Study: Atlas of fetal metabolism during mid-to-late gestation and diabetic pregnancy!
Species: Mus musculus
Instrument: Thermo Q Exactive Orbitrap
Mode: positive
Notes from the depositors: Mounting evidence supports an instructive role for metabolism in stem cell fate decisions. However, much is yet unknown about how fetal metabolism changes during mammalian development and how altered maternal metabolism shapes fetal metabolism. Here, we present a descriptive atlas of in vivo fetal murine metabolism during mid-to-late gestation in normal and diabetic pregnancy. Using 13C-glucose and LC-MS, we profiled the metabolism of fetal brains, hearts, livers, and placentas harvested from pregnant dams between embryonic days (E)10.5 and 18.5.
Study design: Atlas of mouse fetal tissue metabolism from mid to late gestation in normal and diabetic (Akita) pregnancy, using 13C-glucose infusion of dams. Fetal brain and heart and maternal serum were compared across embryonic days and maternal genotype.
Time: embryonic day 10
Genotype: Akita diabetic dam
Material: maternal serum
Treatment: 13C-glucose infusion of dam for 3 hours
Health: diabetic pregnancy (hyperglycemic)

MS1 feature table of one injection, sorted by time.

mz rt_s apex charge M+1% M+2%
219.9821 959 4.2e4 - - -
340.9144 959 3.1e4 - - -
212.1778 959 3.1e4 - - -
422.8629 959 2.4e4 - - -
544.8021 959 8.1e3 - - -
164.9201 959 6.3e3 - - -
278.9268 959 6.0e3 - - -
400.8552 959 5.6e3 - - -
144.9270 963 1.5e5 - - -
164.9296 963 7.3e4 - - -
218.9480 963 3.8e4 - - -
362.8961 963 2.6e4 - - -
406.8859 963 2.4e4 - - -
296.0503 963 2.2e4 - - -
524.8553 963 1.7e4 - - -
340.0398 963 1.5e4 - - -
266.9137 963 1.3e4 - - -
528.8271 963 1.3e4 - - -
306.9271 963 1.3e4 - - -
196.9663 963 1.2e4 - - -
462.8555 963 1.2e4 - - -
146.9251 963 1.0e4 - - -
258.9790 963 6.8e3 - - -
102.0130 963 6.0e3 - - -
202.9329 963 5.9e3 - - -
300.8962 963 5.1e3 - - -
219.0260 963 5.0e3 - - -
255.0682 963 4.8e3 - - -
140.9710 966 7.1e4 - - -
184.9194 966 7.0e4 - - -
250.8907 966 3.5e4 - - -
186.9113 966 3.4e4 - - -
212.0624 966 2.7e4 - - -
362.0216 966 1.8e4 - - -
262.9371 966 1.5e4 - - -
328.9087 966 1.4e4 - - -
204.9220 966 1.4e4 - - -
402.0141 966 1.3e4 - - -
284.9189 966 1.3e4 - - -
424.0216 966 9.5e3 - - -
490.8679 966 9.3e3 - - -
306.9005 966 9.2e3 - - -
310.9108 966 9.0e3 - - -
596.8321 966 8.9e3 - - -
384.8781 966 8.9e3 - - -
608.8370 966 8.9e3 - - -
246.9220 966 7.9e3 - - -
248.9113 966 7.4e3 - - -
228.9091 966 5.7e3 - - -
252.0242 966 5.2e3 - - -
226.9035 970 3.1e4 - - -
266.8958 970 1.8e4 - - -
396.8727 970 1.3e4 - - -
163.0289 970 1.0e4 - - -
542.8550 970 1.0e4 - - -
331.9301 970 9.0e3 - - -
270.8931 970 8.5e3 - - -
550.8102 970 7.4e3 - - -
118.0055 970 4.5e3 - - -
356.8958 973 2.1e4 - - -
444.8482 973 1.6e4 - - -
173.1360 973 8.3e3 - - -
117.1386 973 5.9e3 - - -
136.0211 977 4.8e4 - - -
227.2111 977 1.3e4 - - -
405.1979 977 9.4e3 - - -
332.1840 977 6.8e3 - - -
242.1570 977 5.0e3 - - -
142.0051 980 2.9e4 - - -
926.7818 987 7.9e4 - - -
937.7726 987 5.2e4 - - -
885.2922 987 1.7e4 - - -
874.2998 987 1.5e4 - - -
128.9139 990 3.5e5 - - -
128.9472 990 1.9e5 - - -
168.8863 990 1.6e5 - - -
128.9321 990 1.1e5 - - -
256.0580 990 6.8e4 - - -
873.7994 990 4.7e4 - - -
212.0320 990 4.3e4 - - -
696.8179 990 3.6e4 - - -
875.7710 990 2.6e4 - - -
917.7637 990 2.0e4 - - -
231.1155 990 1.6e4 - - -
168.9688 993 2.7e5 - - -
705.8357 993 1.3e5 - - -
842.8003 993 9.4e4 - - -
789.8179 993 8.8e4 - - -
853.7906 993 7.0e4 - - -
484.8935 993 6.3e4 - - -
168.9153 993 5.9e4 - - -
70.3155 993 4.1e4 - - -
717.3282 993 3.8e4 - - -
228.9503 993 3.7e4 - - -
664.3465 993 3.7e4 - - -
948.7620 993 2.8e4 - - -
927.2833 993 2.6e4 - - -
665.8168 993 2.4e4 - - -
378.8778 993 2.4e4 - - -
168.9200 996 2.2e5 - - -
169.0027 996 1.9e5 - - -
906.7728 996 1.4e5 - - -
758.8178 996 1.4e5 - - -
685.8267 996 1.2e5 - - -
128.9733 996 1.1e5 - - -
128.9456 996 1.0e5 - - -
747.8270 996 1.0e5 - - -
601.8449 996 9.8e4 - - -
234.8752 996 9.1e4 - - -
727.8177 996 9.0e4 - - -
769.8089 996 8.3e4 - - -
314.9015 996 7.7e4 - - -
104.0083 996 7.6e4 - - -
168.9745 996 5.8e4 - - -
895.7816 996 5.8e4 - - -
296.8580 996 5.3e4 - - -
831.8097 996 5.3e4 - - -
612.8356 996 4.9e4 - - -
180.9633 996 4.8e4 - - -
274.8565 996 4.2e4 - - -
928.7535 996 4.0e4 - - -
915.7902 996 4.0e4 - - -
275.0303 996 4.0e4 - - -
844.7723 996 3.6e4 - - -
780.7986 996 3.5e4 - - -
759.3183 996 3.3e4 - - -
145.9796 996 3.2e4 - - -
319.0507 996 2.9e4 - - -
497.8534 996 2.6e4 - - -
592.8264 1000 3.4e5 - - -
676.8086 1000 2.8e5 1 14 -
738.8087 1000 2.7e5 1 9 -
486.8374 1000 2.6e5 - - -
147.9976 1000 2.4e5 - - -
530.8268 1000 2.2e5 - - -
621.8539 1000 2.1e5 - - -
552.8087 1000 2.1e5 - - -
968.7734 1000 2.1e5 - - -
862.8095 1000 2.0e5 - - -
822.7912 1000 2.0e5 1 10 -
674.8359 1000 2.0e5 - - -
579.8630 1000 1.9e5 - - -
663.8448 1000 1.9e5 - - -
614.8092 1000 1.9e5 - - -
590.8541 1000 1.8e5 - - -
211.9511 1000 1.8e5 - - -
698.7912 1000 1.7e5 - - -
946.7918 1000 1.4e5 - - -
559.8537 1000 1.3e5 - - -
808.7950 1000 1.0e5 - - -
643.8357 1000 9.7e4 - - -
636.7906 1000 9.3e4 - - -
760.7906 1000 9.2e4 - - -
782.7734 1000 7.7e4 - - -
317.9148 1000 7.6e4 - - -
190.9533 1000 7.5e4 - - -
720.7727 1000 6.0e4 - - -
506.8723 1000 5.6e4 - - -
206.9426 1000 5.5e4 - - -
592.8001 1000 5.2e4 - - -
706.3364 1000 4.9e4 - - -
528.8534 1000 4.8e4 - - -
77.2045 1000 4.4e4 - - -
398.8835 1000 4.1e4 - - -
864.7797 1000 3.2e4 - - -
88.9781 1000 3.1e4 - - -
581.8353 1000 2.9e4 - - -
128.9482 1003 3.1e5 - - -
105.0424 1003 2.7e5 - - -
168.9225 1003 2.6e5 - - -
168.8881 1003 2.0e5 - - -
168.9379 1003 1.8e5 - - -
128.9596 1003 1.6e5 - - -
640.8320 1003 1.5e5 - - -
629.8410 1003 1.5e5 - - -
682.8229 1003 1.4e5 - - -
724.8141 1003 1.1e5 - - -
556.8501 1003 1.1e5 - - -
587.8497 1003 1.1e5 - - -
168.9513 1003 1.0e5 - - -
671.8317 1003 1.0e5 - - -
766.8043 1003 8.4e4 - - -
186.9560 1003 8.3e4 - - -
168.9551 1003 7.2e4 - - -
651.8221 1003 7.2e4 - - -
296.8994 1003 6.3e4 - - -
234.8228 1003 6.3e4 - - -
209.9717 1003 6.3e4 - - -
168.9359 1003 6.0e4 - - -
819.7855 1003 5.9e4 - - -
892.7778 1003 5.7e4 - - -
318.8793 1003 5.1e4 - - -
296.7827 1003 4.9e4 - - -
168.9765 1003 4.3e4 - - -
804.7543 1003 4.2e4 - - -
670.8008 1006 3.6e5 - - -
816.7827 1006 3.4e5 - - -
524.8186 1006 2.6e5 - - -
794.8013 1006 2.5e5 - - -
144.9073 1006 2.2e5 - - -
